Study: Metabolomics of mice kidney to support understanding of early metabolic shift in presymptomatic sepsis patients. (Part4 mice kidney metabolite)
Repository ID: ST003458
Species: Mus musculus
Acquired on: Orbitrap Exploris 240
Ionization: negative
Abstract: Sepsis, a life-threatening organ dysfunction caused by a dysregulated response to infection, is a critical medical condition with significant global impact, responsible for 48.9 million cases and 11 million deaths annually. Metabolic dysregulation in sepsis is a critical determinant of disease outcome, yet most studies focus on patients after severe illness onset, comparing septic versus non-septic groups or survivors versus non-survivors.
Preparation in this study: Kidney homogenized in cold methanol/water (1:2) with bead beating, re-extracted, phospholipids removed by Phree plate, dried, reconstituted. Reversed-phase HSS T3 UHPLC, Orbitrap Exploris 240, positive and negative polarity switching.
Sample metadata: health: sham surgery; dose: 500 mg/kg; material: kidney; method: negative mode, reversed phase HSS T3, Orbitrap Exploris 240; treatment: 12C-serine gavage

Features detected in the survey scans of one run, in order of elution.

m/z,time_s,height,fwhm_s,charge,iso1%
503.251,409,1.6e5,3,-,-
798.914,409,1.4e5,3,2,87
461.089,409,1.3e5,3,-,-
499.289,409,1.2e5,3,-,-
428.149,409,8.9e4,3,-,-
493.231,409,8.2e4,3,-,-
942.509,409,6.4e4,3,-,-
748.863,409,6.4e4,3,-,-
430.160,409,6.2e4,3,-,-
689.863,409,5.2e4,3,-,-
837.458,410,1.3e5,3,2,101
557.295,410,8.5e4,3,-,-
816.406,410,7.2e4,3,2,84
592.372,411,4.4e5,2,1,32
391.149,411,4.1e5,4,1,22
204.070,411,4.0e5,3,-,-
412.049,411,3.8e5,3,1,25
377.081,411,2.7e5,5,1,18
545.226,411,2.6e5,3,1,32
709.396,411,2.3e5,2,1,43
467.210,411,2.0e5,3,1,20
654.236,411,1.9e5,3,-,-
472.267,411,1.8e5,2,-,-
428.201,411,1.6e5,3,-,-
439.235,411,1.6e5,3,-,-
313.133,411,1.5e5,3,-,-
477.239,411,1.4e5,3,-,-
594.330,411,1.4e5,3,-,-
406.084,411,1.3e5,2,-,-
735.418,411,1.2e5,3,-,-
494.230,411,1.2e5,3,-,-
431.233,411,1.2e5,3,1,19
570.326,411,1.2e5,3,-,-
644.207,411,1.2e5,3,-,-
247.119,411,1.1e5,3,-,-
418.084,411,1.0e5,3,-,-
745.448,411,9.2e4,3,-,-
402.021,411,8.9e4,3,-,-
387.225,411,7.9e4,2,-,-
445.068,411,7.4e4,4,-,-
